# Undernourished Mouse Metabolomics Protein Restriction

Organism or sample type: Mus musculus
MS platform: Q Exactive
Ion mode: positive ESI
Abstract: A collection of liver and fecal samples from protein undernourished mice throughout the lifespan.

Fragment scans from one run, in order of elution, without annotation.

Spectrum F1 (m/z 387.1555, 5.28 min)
55.056 6
79.057 7
91.057 6
103.057 15
107.052 8
122.040 6
131.053 12
137.064 100
145.069 7
148.056 6
151.044 33
163.080 9
167.075 39
181.055 24
191.076 40
305.089 12
337.116 15
339.132 9
351.130 7
357.144 14
369.145 7
387.155 32

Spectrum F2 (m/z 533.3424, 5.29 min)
81.073 8
85.067 6
93.073 8
95.089 10
105.073 7
107.089 8
119.089 8
121.105 7
126.026 100
133.105 8
145.106 8
147.121 8
159.122 15
161.137 10
199.155 8
208.070 8
319.249 6
337.262 17
355.273 9
462.281 43
480.292 76
498.302 8

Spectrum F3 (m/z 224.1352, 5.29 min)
58.067 13
60.083 8
79.057 22
91.057 17
93.073 62
95.052 5
97.972 2
103.057 3
105.048 3
113.967 8
119.053 5
121.068 20
141.963 3
155.979 3
159.974 3
165.059 37
177.961 2
200.978 3
224.135 100

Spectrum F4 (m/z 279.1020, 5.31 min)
57.072 3
67.056 2
75.039 2
85.926 2
93.072 2
95.088 3
101.848 2
105.073 2
135.084 2
149.028 53
161.101 3
173.057 6
201.053 34
219.063 47
221.124 3
243.082 2
247.206 2
279.102 100

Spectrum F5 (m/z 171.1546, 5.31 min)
55.056 20
67.056 4
69.072 8
71.932 4
72.047 90
81.072 3
83.088 29
89.074 76
89.942 4
95.088 5
107.088 6
107.954 4
109.105 16
111.084 16
113.063 7
113.070 4
125.100 11
130.970 4
148.981 10
153.095 4
153.132 4
171.154 100

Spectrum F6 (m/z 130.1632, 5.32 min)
57.072 8
74.026 11
74.099 11
78.001 3
84.083 5
86.099 2
87.007 13
88.115 48
103.057 3
113.967 6
125.871 2
130.163 100

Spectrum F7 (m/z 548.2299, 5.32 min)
69.036 11
95.052 4
105.037 100
107.052 56
127.043 8
249.082 5
267.094 33

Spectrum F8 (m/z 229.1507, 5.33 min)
67.056 18
69.072 10
79.057 12
81.072 47
91.057 15
93.073 7
95.089 10
97.068 11
105.073 17
107.089 18
109.069 12
109.105 8
119.089 27
121.105 16
123.121 18
133.105 8
147.121 67
157.106 16
165.132 31
175.117 16
193.128 9
229.150 100

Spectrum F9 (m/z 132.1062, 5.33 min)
69.072 5
86.099 100
88.007 20
89.005 11
97.013 9
98.010 5
115.968 4

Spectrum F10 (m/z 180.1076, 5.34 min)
53.058 6
87.926 6
116.976 11
120.085 29
121.092 19
129.869 7
180.107 100

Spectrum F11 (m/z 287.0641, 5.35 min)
65.041 11
67.056 3
68.999 2
79.057 1
81.072 2
93.072 1
95.088 2
109.104 2
111.047 2
121.032 2
121.043 2
121.105 2
153.023 3
165.024 1
167.038 2
177.861 1
195.035 11
245.051 6
251.209 2
287.063 100

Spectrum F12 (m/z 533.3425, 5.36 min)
81.072 8
93.073 7
95.088 7
105.073 11
107.089 9
119.089 7
121.105 7
126.026 100
131.089 7
133.105 7
145.105 7
147.121 8
159.122 16
161.138 9
171.122 6
199.154 7
319.251 9
337.262 16
355.274 10
462.281 47
480.292 81
498.302 8

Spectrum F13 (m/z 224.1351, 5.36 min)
53.040 3
58.067 12
60.083 8
77.041 3
79.057 21
91.057 16
93.073 75
95.052 4
97.971 3
103.057 4
105.048 3
113.967 7
119.053 9
121.068 23
141.963 3
155.980 5
159.974 5
165.060 36
177.961 3
200.978 3
224.135 100

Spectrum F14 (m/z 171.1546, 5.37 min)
55.056 22
67.056 6
69.072 3
71.931 4
72.047 90
72.972 3
83.088 26
89.074 80
89.943 5
93.073 6
107.089 9
108.030 4
109.104 5
111.048 4
111.084 12
113.063 8
125.100 8
130.970 6
148.982 8
153.096 5
171.154 100

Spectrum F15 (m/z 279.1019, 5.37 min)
57.072 3
67.056 2
81.072 2
121.032 2
127.068 2
149.028 43
161.101 4
173.056 6
201.052 27
219.064 39
221.123 4
279.102 100

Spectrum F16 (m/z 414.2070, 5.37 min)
69.072 5
81.072 3
95.088 9
123.084 10
126.026 29
151.080 100
177.096 5
191.112 16
264.134 5
271.177 7
276.134 5
289.188 9
414.207 4

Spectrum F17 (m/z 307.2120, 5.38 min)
55.056 10
83.088 12
105.073 3
122.100 76
126.095 8
164.112 14
182.123 100
247.188 17
289.197 4
307.211 20

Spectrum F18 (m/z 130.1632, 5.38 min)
57.072 9
60.046 2
74.026 13
74.099 14
78.001 6
84.047 2
84.083 5
86.099 2
87.007 23
88.115 48
102.094 2
113.967 3
130.163 100

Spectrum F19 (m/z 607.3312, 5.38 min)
120.085 5
124.079 16
136.080 6
138.096 5
164.076 11
180.107 100
182.086 4
287.148 5
303.179 38
482.243 11

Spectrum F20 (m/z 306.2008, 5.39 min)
55.056 7
56.950 5
59.051 13
67.056 17
69.072 12
71.051 9
79.057 8
81.072 13
95.052 5
95.088 9
97.068 24
98.039 6
99.047 9
101.063 19
107.089 7
111.084 18
113.063 100
147.121 7
252.210 9
300.227 7

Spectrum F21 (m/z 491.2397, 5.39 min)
67.056 7
69.072 5
70.031 7
79.057 7
81.072 7
85.013 3
88.042 100
91.057 10
93.073 6
95.088 4
105.073 9
107.089 5
119.089 7
120.015 9
133.105 6
154.004 3
189.169 4
402.188 26
491.241 20

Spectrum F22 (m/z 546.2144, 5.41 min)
69.036 5
79.057 4
97.031 7
105.037 45
107.052 100
127.043 4
135.048 3
145.054 4
267.094 10

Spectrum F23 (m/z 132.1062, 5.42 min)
69.072 7
86.099 100
88.007 26
89.005 13
97.013 11
98.010 3
115.967 5

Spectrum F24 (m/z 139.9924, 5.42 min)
57.937 21
58.067 9
63.930 6
98.063 7
98.964 7
116.975 100

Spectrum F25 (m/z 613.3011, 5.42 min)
81.072 9
93.073 8
95.088 9
105.073 10
107.089 8
119.089 10
126.026 71
145.106 10
157.106 10
159.122 13
185.138 9
199.154 12
208.070 12
209.139 23
213.170 11
227.150 15
319.250 16
337.262 30
462.281 100
480.292 52
498.303 36
516.314 17

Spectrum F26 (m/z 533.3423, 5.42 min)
81.072 12
93.073 11
95.089 10
105.073 9
107.089 10
108.015 8
119.089 13
126.026 100
131.089 8
133.105 9
145.105 7
147.121 10
157.106 9
159.122 14
161.137 12
208.070 10
213.171 7
319.252 9
337.263 16
462.281 55
480.292 77
498.302 10

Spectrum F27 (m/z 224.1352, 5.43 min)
53.040 3
58.067 14
60.083 9
77.041 3
79.057 20
91.057 16
93.073 62
95.052 5
103.057 4
105.048 3
113.967 7
119.053 8
121.068 21
141.963 2
155.979 2
159.974 2
165.060 34
224.135 100

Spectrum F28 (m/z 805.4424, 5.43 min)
120.084 3
124.079 10
136.080 10
138.095 5
164.076 22
180.107 78
211.129 3
225.146 5
272.136 7
284.137 6
285.168 7
303.178 23
343.175 100
344.182 10
409.225 6
468.264 7
591.337 29
593.348 6
668.351 4
805.441 6

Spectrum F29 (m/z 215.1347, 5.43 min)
54.022 3
55.056 6
57.035 11
57.949 4
61.039 4
64.013 4
69.072 5
74.098 6
95.088 9
97.068 27
99.047 10
109.105 5
114.989 4
121.105 8
123.084 100
181.127 9

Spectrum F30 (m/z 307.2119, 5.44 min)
55.056 12
81.072 4
83.088 17
93.073 5
102.849 3
105.073 5
108.084 5
122.100 68
126.095 10
135.084 3
138.948 3
164.112 13
182.123 100
201.867 3
247.187 21
289.191 5
307.211 23

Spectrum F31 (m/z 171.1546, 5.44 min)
55.056 28
57.035 4
72.047 100
83.088 31
89.074 90
89.943 5
93.073 6
107.089 5
111.084 7
113.063 8
130.970 5
148.982 10
153.916 4
171.154 92

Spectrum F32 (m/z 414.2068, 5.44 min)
67.056 4
69.072 6
81.072 4
95.088 10
123.085 9
123.121 5
126.026 31
151.080 100
177.096 3
191.113 16
264.134 5
271.177 6
276.134 6
289.189 11

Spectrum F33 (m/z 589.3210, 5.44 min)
53.063 6
66.018 5
107.052 6
137.064 9
165.023 8
211.129 10
216.815 6
299.147 14
318.171 12
332.183 8
333.194 38
346.201 92
347.208 7
348.218 27
379.283 7
392.207 10
404.205 10
406.225 17
464.233 72
465.239 43
466.247 11
589.318 100

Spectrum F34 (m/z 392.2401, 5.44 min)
55.056 24
57.035 18
67.056 25
69.072 24
79.057 19
81.072 35
93.073 16
95.089 30
97.068 100
99.047 51
101.063 45
105.073 16
109.068 63
109.104 19
111.047 15
113.063 65
115.079 28
121.105 23
123.084 40
131.074 24
137.100 16
169.091 29

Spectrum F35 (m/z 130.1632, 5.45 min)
57.072 8
70.067 2
71.931 2
74.026 11
74.099 9
78.001 4
84.047 2
84.083 4
85.067 2
87.007 17
88.115 47
93.041 1
103.057 2
113.967 4
130.163 100

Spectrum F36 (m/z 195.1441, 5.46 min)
67.056 13
69.072 13
81.072 9
85.068 17
89.062 41
93.073 37
95.052 8
95.088 17
107.089 23
109.104 20
111.084 20
119.089 20
121.105 77
123.120 8
133.090 12
135.121 14
137.100 100
149.137 17
159.121 11
177.119 8
177.133 26
195.144 42

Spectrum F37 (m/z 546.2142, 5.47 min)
69.036 9
105.037 100
107.052 38
127.043 7
231.072 4
267.094 27

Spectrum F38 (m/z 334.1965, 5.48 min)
55.056 14
57.035 20
59.051 15
69.072 32
71.051 12
79.057 19
81.072 16
95.088 27
97.068 100
99.047 14
101.063 39
109.068 29
111.047 14
111.084 16
113.063 37
115.079 23
123.084 17
131.074 27
149.064 14
169.091 15
171.107 11
334.195 11

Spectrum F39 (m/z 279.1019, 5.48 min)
92.052 2
95.089 3
97.068 2
138.112 2
149.028 59
173.056 5
201.052 29
219.064 42
272.985 2
279.102 100

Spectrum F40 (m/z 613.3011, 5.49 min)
81.072 9
95.088 9
105.073 11
107.089 11
119.089 11
126.026 69
145.106 10
157.106 10
159.122 13
185.138 9
199.154 12
208.070 13
209.139 21
213.170 11
227.150 16
227.185 8
319.251 20
337.262 33
462.281 100
480.292 56
498.303 42
516.313 15

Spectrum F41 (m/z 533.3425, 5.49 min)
81.072 8
95.088 12
105.073 13
107.089 10
119.089 9
126.026 98
133.105 11
145.106 12
147.121 11
157.106 14
159.122 16
185.138 9
199.154 14
208.069 12
209.139 18
213.171 9
227.150 12
319.251 14
337.262 33
462.281 100
480.292 79
498.303 18

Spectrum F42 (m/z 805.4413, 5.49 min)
124.080 6
136.080 8
138.095 3
164.076 17
166.091 4
180.107 64
225.146 4
272.136 9
283.152 3
284.136 5
285.168 3
303.180 22
343.175 100
344.182 7
409.223 7
466.247 3
468.262 8
591.335 36
593.352 6
668.349 4
805.438 7

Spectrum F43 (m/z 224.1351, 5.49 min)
58.067 14
60.083 9
77.041 3
79.057 21
91.057 19
93.073 69
95.052 6
103.057 3
105.048 3
113.967 8
119.053 8
121.068 20
141.963 5
155.980 3
159.974 6
165.060 32
224.135 100

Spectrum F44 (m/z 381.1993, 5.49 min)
55.056 5
57.072 9
67.056 10
79.057 6
81.072 9
85.013 9
85.104 9
93.073 4
95.088 11
99.029 7
107.089 4
108.015 4
109.104 5
126.026 71
168.038 10
169.110 100
183.126 6
211.121 16
252.043 7
304.167 5
336.139 43
381.200 15

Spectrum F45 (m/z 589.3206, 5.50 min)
107.052 7
299.149 11
316.154 5
317.113 5
318.168 12
331.179 6
332.186 10
333.193 48
343.175 5
345.195 4
346.201 88
348.217 34
378.230 4
392.209 5
404.208 5
405.217 8
406.223 22
421.248 7
464.231 86
465.240 47
466.250 8
589.319 100

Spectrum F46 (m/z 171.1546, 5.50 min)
55.056 25
72.047 99
76.873 4
83.088 29
89.074 100
89.942 5
93.073 4
111.084 14
113.063 8
115.989 3
125.100 7
130.971 4
142.872 4
148.981 9
171.154 98

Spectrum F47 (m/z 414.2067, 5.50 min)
67.056 5
69.072 6
81.072 6
95.088 8
123.084 12
126.026 26
151.080 100
191.112 18
264.134 6
271.176 5
289.187 12
414.206 4

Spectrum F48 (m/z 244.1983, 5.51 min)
55.056 11
57.072 6
67.056 6
69.072 12
81.072 14
83.088 18
93.073 8
95.088 13
97.068 3
97.104 9
107.089 11
111.084 4
121.105 9
125.100 3
163.153 9
180.180 19
181.164 4
198.192 4
226.187 100

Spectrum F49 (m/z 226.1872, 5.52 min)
55.056 22
57.072 13
67.056 10
69.072 21
79.056 14
81.072 23
83.088 25
93.073 14
95.088 19
97.104 16
107.089 11
114.960 20
115.967 14
116.976 51
117.983 67
121.105 14
143.964 13
161.974 35
163.153 16
180.180 41
198.191 12
226.187 100

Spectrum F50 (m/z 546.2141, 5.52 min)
69.036 8
105.037 100
107.052 35
127.043 8
231.072 4
249.083 4
267.094 34

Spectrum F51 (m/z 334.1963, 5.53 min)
55.056 17
57.035 22
59.051 18
69.072 35
73.067 11
79.057 15
81.072 17
93.073 12
95.089 25
97.068 100
99.047 15
101.063 52
109.068 27
111.047 10
111.084 19
113.063 52
115.079 20
123.084 17
131.074 25
149.064 22
171.107 14
334.196 10

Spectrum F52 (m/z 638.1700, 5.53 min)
107.052 28
147.049 21
163.044 26
165.059 23
167.075 74
180.083 47
193.056 38
207.035 18
207.071 32
208.079 21
209.051 18
219.035 53
221.051 47
223.066 23
325.080 16
385.103 43
396.097 26
397.103 60
413.099 61
414.106 100
415.112 23
621.142 96

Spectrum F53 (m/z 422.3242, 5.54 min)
55.056 43
57.035 35
67.056 100
69.072 31
71.088 38
79.057 26
81.072 80
83.088 38
91.057 31
93.073 43
95.088 37
97.104 44
109.104 50
123.121 27
125.100 28
155.111 27
173.123 55
189.118 51
195.144 36
229.151 62
269.182 27
277.224 84

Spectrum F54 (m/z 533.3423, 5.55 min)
81.072 9
95.089 9
105.073 10
107.089 11
119.089 10
126.026 66
131.090 8
133.105 10
145.106 10
157.106 12
159.122 13
185.138 9
199.154 12
208.070 13
209.139 18
213.170 10
227.150 15
319.252 16
337.262 32
462.281 100
480.292 51
498.303 18

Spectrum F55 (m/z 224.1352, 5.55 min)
56.944 3
58.067 16
60.083 8
79.057 20
91.057 18
93.073 70
95.052 3
97.971 2
105.048 3
113.967 7
119.053 8
121.069 22
141.963 2
155.979 4
159.974 3
165.060 38
177.961 3
200.978 3
224.135 100

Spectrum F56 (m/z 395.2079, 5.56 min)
55.056 3
67.056 3
79.057 5
81.072 3
95.052 4
107.053 5
119.089 3
120.084 8
124.080 9
165.023 9
196.116 3
198.097 6
212.114 11
226.129 11
254.125 7
257.112 5
270.121 3
271.128 32
272.136 100
395.208 26

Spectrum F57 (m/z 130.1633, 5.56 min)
57.072 8
67.056 2
74.026 12
74.099 10
78.001 6
84.083 5
85.068 2
86.009 2
87.007 18
88.115 52
113.967 4
130.163 100

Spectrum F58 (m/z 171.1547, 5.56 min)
55.056 27
60.086 3
72.047 100
83.088 33
89.074 93
94.975 3
100.115 4
111.084 8
125.100 6
125.965 4
125.979 3
148.982 8
153.096 4
171.154 96

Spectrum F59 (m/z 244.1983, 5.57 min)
55.056 10
57.072 5
67.056 6
69.072 8
71.088 3
79.057 3
81.072 13
83.088 15
93.073 7
95.088 13
97.068 3
97.104 8
107.089 10
109.105 3
111.084 5
121.105 7
163.153 11
180.180 21
181.164 5
198.191 5
226.187 100

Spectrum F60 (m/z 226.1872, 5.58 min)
55.056 25
57.072 12
67.056 12
69.072 17
81.072 23
83.088 34
95.088 25
107.089 19
114.960 30
115.967 16
116.976 70
117.983 100
132.971 14
139.992 14
141.000 15
143.963 20
161.974 86
163.152 27
180.180 33
184.992 13
209.160 16
226.187 85
